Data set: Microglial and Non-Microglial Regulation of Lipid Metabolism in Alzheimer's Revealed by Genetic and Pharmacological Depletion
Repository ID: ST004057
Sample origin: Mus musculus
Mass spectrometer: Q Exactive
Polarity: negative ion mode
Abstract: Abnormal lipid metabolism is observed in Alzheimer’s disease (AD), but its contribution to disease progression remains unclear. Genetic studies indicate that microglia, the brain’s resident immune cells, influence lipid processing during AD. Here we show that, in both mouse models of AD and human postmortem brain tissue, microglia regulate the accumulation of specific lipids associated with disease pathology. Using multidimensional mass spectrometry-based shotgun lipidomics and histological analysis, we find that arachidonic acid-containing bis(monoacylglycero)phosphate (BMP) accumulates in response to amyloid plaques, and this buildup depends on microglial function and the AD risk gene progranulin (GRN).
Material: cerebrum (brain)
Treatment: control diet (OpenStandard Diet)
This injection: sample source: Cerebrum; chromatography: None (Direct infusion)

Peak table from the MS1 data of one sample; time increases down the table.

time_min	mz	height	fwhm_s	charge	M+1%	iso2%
3.23	699.494	4.3e4	5	-	-	-
3.23	797.530	4.2e4	3	1	57	-
3.23	844.639	4.2e4	3	-	-	-
3.23	720.516	4.2e4	3	3	203	-
3.23	983.916	3.9e4	6	-	-	-
3.23	728.903	3.9e4	4	-	-	-
3.23	860.589	3.8e4	5	-	-	-
3.23	695.906	3.8e4	2	-	-	-
3.23	728.558	3.7e4	3	-	-	-
3.23	716.520	3.7e4	3	-	-	-
3.23	644.958	3.6e4	17	-	-	-
3.23	816.529	3.6e4	7	-	-	-
3.23	796.985	3.5e4	3	-	-	-
3.23	669.456	3.5e4	5	-	-	-
3.23	586.495	3.5e4	7	-	-	-
3.23	760.985	3.4e4	7	2	131	-
3.23	769.500	3.4e4	6	-	-	-
3.23	927.933	3.4e4	6	-	-	-
3.23	936.839	3.3e4	15	-	-	-
3.23	792.435	3.0e4	9	-	-	-
3.23	966.915	3.0e4	18	1	92	-
3.23	917.924	2.8e4	3	-	-	-
3.23	871.948	2.7e4	8	-	-	-
3.23	747.476	2.6e4	5	2	93	-
3.23	742.955	2.6e4	15	-	-	-
3.23	591.461	2.6e4	6	-	-	-
3.23	757.383	2.6e4	10	-	-	-
3.23	575.442	2.6e4	13	-	-	-
3.23	621.287	2.5e4	16	-	-	-
3.23	862.651	2.5e4	3	-	-	-
3.23	834.947	2.5e4	12	-	-	-
3.23	822.526	2.4e4	3	-	-	-
3.23	790.956	2.4e4	14	-	-	-
3.23	718.440	2.4e4	6	-	-	-
3.23	940.827	2.3e4	6	-	-	-
3.23	592.964	2.3e4	15	-	-	-
3.23	821.543	2.1e4	4	-	-	-
3.23	765.524	2.1e4	7	-	-	-
3.23	765.565	2.0e4	8	-	-	-
3.23	862.977	1.9e4	8	-	-	-
3.23	561.216	1.7e4	6	-	-	-
3.27	759.433	5.7e4	3	-	-	-
3.27	860.635	2.8e4	15	-	-	-
3.27	789.975	2.3e4	3	-	-	-
3.27	878.928	2.0e4	8	-	-	-
3.27	843.933	1.8e4	12	-	-	-
3.27	902.951	1.7e4	4	-	-	-
3.28	551.188	2.9e4	17	-	-	-
3.29	797.530	3.5e4	5	-	-	-
3.29	750.498	3.4e4	4	-	-	-
3.29	760.484	3.3e4	4	-	-	-
3.29	727.507	3.3e4	7	-	-	-
3.29	710.372	2.5e4	17	-	-	-
3.29	567.533	2.4e4	8	-	-	-
3.29	743.540	1.9e4	6	-	-	-
3.29	720.954	1.9e4	7	-	-	-
3.29	818.530	1.8e4	3	-	-	-
3.29	821.544	1.7e4	3	-	-	-
3.31	794.567	1.7e4	9	-	-	-
3.31	582.282	1.5e4	7	-	-	-
3.31	827.941	2.3e4	8	-	-	-
3.31	585.451	1.5e4	8	-	-	-
3.31	617.355	1.5e4	2	-	-	-
3.31	831.535	1.4e4	4	-	-	-
3.31	673.392	1.1e4	4	-	-	-
3.32	727.001	2.4e4	9	-	-	-
3.32	861.546	2.3e4	15	-	-	-
3.35	791.937	4.7e4	4	-	-	-
3.35	874.928	3.8e4	5	-	-	-
3.35	742.537	3.5e4	8	-	-	-
3.35	834.559	2.8e4	3	-	-	-
3.35	902.836	2.7e4	21	-	-	-
3.35	659.450	2.1e4	4	-	-	-
3.35	894.887	1.9e4	7	-	-	-
3.35	702.963	1.8e4	7	-	-	-
3.35	845.644	1.7e4	6	-	-	-
3.35	837.944	1.6e4	15	-	-	-
3.35	984.936	1.6e4	5	-	-	-
3.35	854.949	1.5e4	7	-	-	-
3.35	674.968	1.5e4	5	-	-	-
3.36	888.934	1.5e4	3	-	-	-
3.36	561.216	1.5e4	3	-	-	-
3.36	828.932	1.5e4	4	-	-	-
3.38	668.961	2.1e4	8	-	-	-
3.38	736.438	2.1e4	8	-	-	-
3.38	678.402	1.8e4	5	-	-	-
3.38	559.455	1.7e4	5	-	-	-
3.38	943.800	1.7e4	10	-	-	-
3.38	643.552	1.7e4	3	-	-	-
3.38	774.961	1.6e4	14	-	-	-
3.38	840.952	1.5e4	4	-	-	-
3.38	642.447	1.4e4	8	-	-	-
3.38	642.960	1.4e4	4	-	-	-
3.38	776.957	1.3e4	4	-	-	-
3.40	585.362	1.1e4	3	-	-	-
3.40	944.884	9.3e3	4	-	-	-
3.43	745.904	8.3e3	5	-	-	-
3.44	765.524	1.5e4	9	-	-	-
3.44	566.951	1.2e4	3	-	-	-
3.44	854.495	1.0e4	3	-	-	-
3.45	841.931	2.6e4	5	-	-	-
3.45	874.931	1.9e4	5	-	-	-
3.45	743.940	1.1e4	7	-	-	-
3.45	840.953	1.1e4	3	-	-	-
3.47	841.532	1.2e4	6	-	-	-
3.48	894.922	1.9e4	2	-	-	-
3.48	807.548	1.6e4	5	-	-	-
3.48	604.965	1.4e4	7	-	-	-
3.48	724.965	1.4e4	4	-	-	-
3.48	585.471	1.2e4	4	-	-	-
3.48	834.484	1.1e4	3	-	-	-
3.48	887.476	1.0e4	3	-	-	-
3.48	752.959	9.1e3	4	-	-	-
3.51	791.935	2.4e4	3	-	-	-
3.52	783.930	1.9e4	6	-	-	-
3.52	841.499	1.5e4	7	-	-	-
3.52	651.947	1.1e4	3	-	-	-
3.52	678.906	2.4e4	6	-	-	-
3.52	834.559	2.2e4	12	-	-	-
3.52	575.442	2.1e4	11	-	-	-
3.52	790.956	1.5e4	7	-	-	-
3.52	678.402	1.5e4	4	-	-	-
3.52	729.561	1.5e4	9	-	-	-
3.52	894.888	1.5e4	6	-	-	-
3.52	826.550	1.4e4	8	-	-	-
3.52	718.441	1.4e4	5	-	-	-
3.52	634.335	1.4e4	4	-	-	-
3.52	659.448	1.2e4	4	-	-	-
3.52	752.010	1.2e4	3	-	-	-
3.54	984.936	1.3e4	4	-	-	-
3.55	818.951	1.5e4	11	-	-	-
3.56	812.540	3.5e4	6	-	-	-
3.56	817.532	1.6e4	7	-	-	-
3.56	617.354	1.3e4	12	-	-	-
3.56	771.953	1.1e4	4	-	-	-
3.56	733.933	1.0e4	3	-	-	-
3.57	886.604	4.7e4	6	1	56	-
3.57	761.491	4.5e4	2	-	-	-
3.57	806.543	4.5e4	3	-	-	-
3.57	600.510	4.4e4	4	1	41	-
3.57	841.926	3.8e4	4	-	-	-
3.57	986.930	3.3e4	4	-	-	-
3.57	844.640	3.2e4	8	1	48	-
3.57	791.935	2.9e4	6	-	-	-
3.57	803.560	2.7e4	5	-	-	-
3.57	660.551	2.4e4	6	-	-	-
3.57	770.504	2.3e4	6	-	-	-
3.57	670.957	2.3e4	17	-	-	-
3.57	557.332	1.8e4	25	-	-	-
3.57	792.952	1.8e4	6	-	-	-
3.57	854.495	1.6e4	4	-	-	-
3.57	878.929	1.5e4	12	-	-	-
3.57	567.533	1.5e4	2	-	-	-
3.57	624.971	1.4e4	5	-	-	-
3.58	674.482	5.4e4	6	-	-	-
3.58	862.606	5.3e4	4	-	-	-
3.58	708.934	5.2e4	6	-	-	-
3.58	814.559	5.2e4	4	-	-	-
3.58	830.531	5.0e4	5	-	-	-
3.58	817.577	4.9e4	4	-	-	-
3.58	749.993	4.7e4	4	2	104	-
3.58	786.563	4.6e4	6	-	-	-
3.58	748.483	4.6e4	3	-	-	-
3.58	658.948	4.5e4	3	-	-	-
3.58	785.550	4.5e4	3	-	-	-
3.58	942.805	4.4e4	4	-	-	-
3.58	723.494	4.3e4	4	-	-	-
3.58	688.480	4.0e4	4	-	-	-
3.58	722.451	4.0e4	6	-	-	-
3.58	746.486	4.0e4	4	-	-	-
3.58	864.567	3.7e4	4	-	-	-
3.58	772.985	3.7e4	3	-	-	-
3.58	902.931	3.6e4	8	-	-	-
3.58	806.527	3.5e4	4	-	-	-
3.58	724.483	3.4e4	3	2	111	-
3.58	850.548	3.4e4	4	-	-	-
3.58	623.295	3.3e4	11	-	-	-
3.58	760.484	3.2e4	6	-	-	-
3.58	846.526	3.2e4	3	-	-	-
3.58	812.578	3.1e4	4	-	-	-
3.58	735.978	3.1e4	4	2	114	-
3.58	842.588	3.1e4	5	-	-	-
3.58	798.535	3.0e4	3	-	-	-
3.58	727.001	3.0e4	3	2	95	-
3.58	975.779	2.8e4	7	-	-	-
3.58	807.499	2.7e4	4	-	-	-
3.58	678.463	2.7e4	12	-	-	-
3.58	736.949	2.7e4	6	-	-	-
3.58	861.546	2.6e4	6	-	-	-
3.58	892.642	2.6e4	4	-	-	-
3.58	574.313	2.5e4	5	-	-	-
3.58	772.484	2.4e4	3	-	-	-
3.58	893.535	2.4e4	4	-	-	-
3.58	581.432	2.4e4	3	-	-	-
3.58	761.949	2.3e4	8	-	-	-
3.58	750.934	2.3e4	7	-	-	-
3.58	747.978	2.2e4	5	-	-	-
3.58	876.620	2.2e4	9	-	-	-
3.58	777.561	2.2e4	6	-	-	-
3.58	853.575	1.9e4	5	-	-	-
3.58	784.484	1.9e4	6	2	74	-
3.58	565.518	1.8e4	11	-	-	-
3.58	788.941	1.8e4	4	-	-	-
3.58	720.953	1.7e4	12	-	-	-
3.58	609.452	1.7e4	5	-	-	-
3.58	838.539	1.7e4	4	-	-	-
3.58	582.281	1.6e4	9	-	-	-
3.58	759.535	1.6e4	8	-	-	-
3.58	856.507	1.5e4	7	-	-	-
3.58	823.578	1.5e4	9	-	-	-
3.61	587.305	1.2e4	5	-	-	-
3.61	743.941	1.0e4	4	-	-	-
3.62	808.946	1.5e4	3	-	-	-
3.62	986.783	9.7e3	4	-	-	-
3.63	600.704	9.0e3	3	-	-	-
3.64	771.953	1.1e4	6	-	-	-
3.64	776.957	1.0e4	4	-	-	-
3.64	928.926	9.4e3	4	-	-	-
3.66	624.970	9.9e3	5	-	-	-
3.66	847.529	6.7e3	4	-	-	-
3.67	776.435	3.0e4	3	-	-	-
3.67	723.978	2.4e4	4	-	-	-
3.67	751.503	1.7e4	4	-	-	-
3.67	734.938	1.6e4	5	-	-	-
3.67	721.519	1.5e4	4	-	-	-
3.67	838.538	1.3e4	5	-	-	-
3.67	840.952	1.1e4	3	-	-	-
3.67	592.964	1.1e4	2	-	-	-
3.69	590.675	1.1e4	3	-	-	-
3.69	943.927	7.2e3	5	-	-	-
3.70	795.441	1.1e4	6	-	-	-
3.73	749.491	5.9e4	5	-	-	-
3.73	761.491	5.4e4	6	-	-	-
3.73	750.498	5.3e4	3	-	-	-
3.73	763.508	5.2e4	12	-	-	-
3.73	785.550	4.8e4	3	-	-	-
3.73	974.785	4.7e4	3	-	-	-
3.73	720.516	4.6e4	8	-	-	-
3.73	769.500	4.2e4	9	-	-	-
3.73	728.558	3.8e4	4	-	-	-
3.73	797.530	3.8e4	4	-	-	-
3.73	688.480	3.7e4	5	-	-	-
3.73	959.419	3.3e4	4	-	-	-
3.73	871.947	3.3e4	5	-	-	-
3.73	822.525	3.2e4	7	1	65	-
3.73	822.576	3.2e4	10	-	-	-
3.73	700.525	3.1e4	8	-	-	-
3.73	866.502	3.1e4	3	-	-	-
3.73	834.946	3.0e4	6	-	-	-
3.73	750.934	3.0e4	3	-	-	-
3.73	722.512	3.0e4	3	-	-	-
3.73	727.544	2.9e4	10	-	-	-
3.73	629.372	2.8e4	5	-	-	-
3.73	918.945	2.7e4	6	-	-	-
3.73	862.977	2.3e4	5	-	-	-
3.73	874.927	2.2e4	12	-	-	-
3.73	837.944	2.1e4	3	-	-	-
3.73	857.928	2.1e4	7	-	-	-
3.73	713.491	2.1e4	10	-	-	-
3.73	872.838	2.0e4	7	-	-	-
3.73	661.544	1.9e4	14	-	-	-
3.73	617.354	1.8e4	15	-	-	-
3.73	692.958	1.8e4	9	-	-	-
3.73	822.926	1.8e4	4	-	-	-
3.73	575.954	1.8e4	10	-	-	-
3.73	581.432	1.8e4	17	-	-	-
3.73	833.928	1.7e4	9	-	-	-
3.73	836.844	1.7e4	13	-	-	-
3.73	794.566	1.7e4	6	-	-	-
3.73	790.956	1.6e4	9	-	-	-
3.73	781.517	1.5e4	7	-	-	-
3.73	777.561	1.5e4	5	-	-	-
3.73	774.960	1.4e4	7	-	-	-
3.73	552.271	1.3e4	7	-	-	-
3.73	559.471	1.3e4	5	-	-	-
3.74	758.931	4.3e4	9	2	46	-
3.74	772.483	3.2e4	4	2	93	-
3.74	993.925	2.7e4	3	-	-	-
3.74	791.935	2.4e4	4	-	-	-
3.74	658.938	2.0e4	6	-	-	-
3.74	723.475	2.0e4	5	-	-	-
3.74	818.952	1.7e4	15	-	-	-
3.74	710.444	1.6e4	8	-	-	-
3.74	850.927	1.5e4	17	-	-	-
3.74	588.678	1.3e4	7	-	-	-
3.74	585.471	1.3e4	7	-	-	-
3.74	845.563	1.1e4	6	-	-	-
3.75	760.484	3.0e4	4	-	-	-
3.75	580.269	2.7e4	5	-	-	-
3.75	725.489	2.4e4	5	-	-	-
3.75	795.442	1.7e4	8	-	-	-
3.75	759.534	1.5e4	4	-	-	-
3.75	587.305	1.3e4	8	-	-	-
3.75	743.540	1.3e4	3	-	-	-
3.75	676.963	1.2e4	8	-	-	-
3.75	610.281	1.1e4	10	-	-	-
3.76	742.955	2.0e4	11	-	-	-
3.76	724.964	1.4e4	15	-	-	-
3.76	642.961	1.4e4	5	-	-	-
3.79	791.936	2.5e4	3	-	-	-
3.79	784.483	2.4e4	5	-	-	-
3.79	847.529	1.4e4	5	-	-	-
3.79	595.913	1.2e4	3	-	-	-
3.79	808.946	9.8e3	2	-	-	-
3.84	758.531	5.5e4	2	-	-	-
3.84	886.603	5.4e4	3	1	67	-
3.84	736.483	5.4e4	8	-	-	-
3.84	796.540	5.3e4	2	1	29	56
3.84	836.575	5.2e4	4	1	37	-
3.84	806.543	5.1e4	5	-	-	-
3.84	773.530	5.1e4	5	1	76	-
3.84	708.934	4.9e4	8	-	-	-
3.84	808.511	4.9e4	7	-	-	-
3.84	772.526	4.6e4	9	-	-	-
3.84	852.573	4.4e4	5	1	54	-
3.84	723.494	4.3e4	9	1	41	-
3.84	617.945	4.2e4	2	-	-	-
3.84	809.515	4.1e4	8	-	-	-
3.84	760.985	4.0e4	5	-	-	-
3.84	751.544	4.0e4	8	-	-	-
3.84	742.537	4.0e4	5	-	-	-
3.84	764.521	4.0e4	10	1	63	-
3.84	942.805	4.0e4	10	-	-	-
3.84	860.589	3.9e4	3	-	-	-
3.84	892.530	3.9e4	4	1	42	-
3.84	724.483	3.9e4	4	-	-	-
3.84	726.499	3.8e4	2	-	-	-
3.84	735.476	3.8e4	5	-	-	-
3.84	840.528	3.7e4	9	-	-	-
3.84	739.506	3.7e4	5	-	-	-
3.84	861.546	3.7e4	7	1	50	-
3.84	812.578	3.6e4	5	-	-	-
3.84	859.930	3.5e4	9	-	-	-
3.84	669.456	3.5e4	4	-	-	-
3.84	744.552	3.4e4	5	-	-	-
3.84	719.397	3.2e4	5	-	-	-
3.84	728.009	3.2e4	3	-	-	-
3.84	796.510	3.1e4	3	-	-	-
3.84	767.935	3.0e4	14	-	-	-
3.84	862.651	2.9e4	5	-	-	-
3.84	815.561	2.9e4	3	-	-	-
3.84	844.560	2.9e4	4	-	-	-
3.84	892.615	2.9e4	4	-	-	-
3.84	721.500	2.8e4	14	-	-	-
3.84	658.948	2.7e4	3	-	-	-
3.84	716.521	2.7e4	10	-	-	-
3.84	860.635	2.7e4	9	-	-	-
3.84	650.940	2.7e4	10	-	-	-
3.84	821.543	2.7e4	10	-	-	-
3.84	723.978	2.7e4	4	-	-	-
3.84	724.943	2.6e4	3	-	-	-
3.84	678.402	2.6e4	8	-	-	-
3.84	720.469	2.6e4	10	-	-	-
3.84	854.494	2.5e4	4	-	-	-
3.84	751.503	2.5e4	5	-	-	-
3.84	678.463	2.5e4	6	-	-	-
3.84	835.563	2.5e4	6	-	-	-
3.84	757.383	2.5e4	7	-	-	-
3.84	893.931	2.3e4	9	-	-	-
3.84	711.365	2.2e4	12	-	-	-
3.84	807.533	2.1e4	15	-	-	-
3.84	779.560	2.0e4	6	-	-	-
3.84	817.533	1.8e4	6	-	-	-
3.84	852.953	1.8e4	10	-	-	-
3.84	877.937	1.6e4	3	-	-	-
3.84	845.643	1.6e4	5	-	-	-
3.84	736.391	1.6e4	9	-	-	-
3.84	598.494	1.5e4	5	-	-	-
3.84	907.531	1.5e4	4	-	-	-
3.86	740.959	9.8e3	4	-	-	-
3.87	894.922	1.2e4	4	-	-	-
3.87	858.943	1.1e4	6	-	-	-
3.87	758.967	9.8e3	4	-	-	-
3.87	952.946	9.4e3	2	-	-	-
3.90	608.735	1.2e4	4	-	-	-
3.90	634.335	9.1e3	7	-	-	-
3.90	781.518	7.6e3	4	-	-	-
3.93	674.482	4.9e4	3	-	-	-
3.93	739.001	4.0e4	4	-	-	-
3.93	736.483	3.5e4	3	-	-	-
3.93	769.532	3.4e4	4	-	-	-
3.93	727.507	3.1e4	3	-	-	-
3.93	708.934	3.0e4	4	-	-	-
3.93	747.977	2.4e4	3	-	-	-
3.93	669.456	2.4e4	4	-	-	-
3.93	765.524	1.9e4	5	-	-	-
3.93	836.845	1.7e4	6	-	-	-
3.93	808.947	1.5e4	8	-	-	-
3.93	729.561	1.5e4	4	-	-	-
3.93	759.534	1.4e4	4	-	-	-
3.93	674.967	1.3e4	5	-	-	-
3.94	790.550	5.8e4	2	-	-	-
3.94	761.490	4.1e4	3	2	122	-
3.94	773.491	3.7e4	3	-	-	-
3.94	699.494	3.4e4	4	-	-	-
3.94	748.985	3.4e4	7	-	-	-
3.94	797.530	3.3e4	4	-	-	-
3.94	806.543	3.3e4	4	-	-	-
3.94	702.513	3.2e4	3	-	-	-
3.94	813.547	2.7e4	3	-	-	-
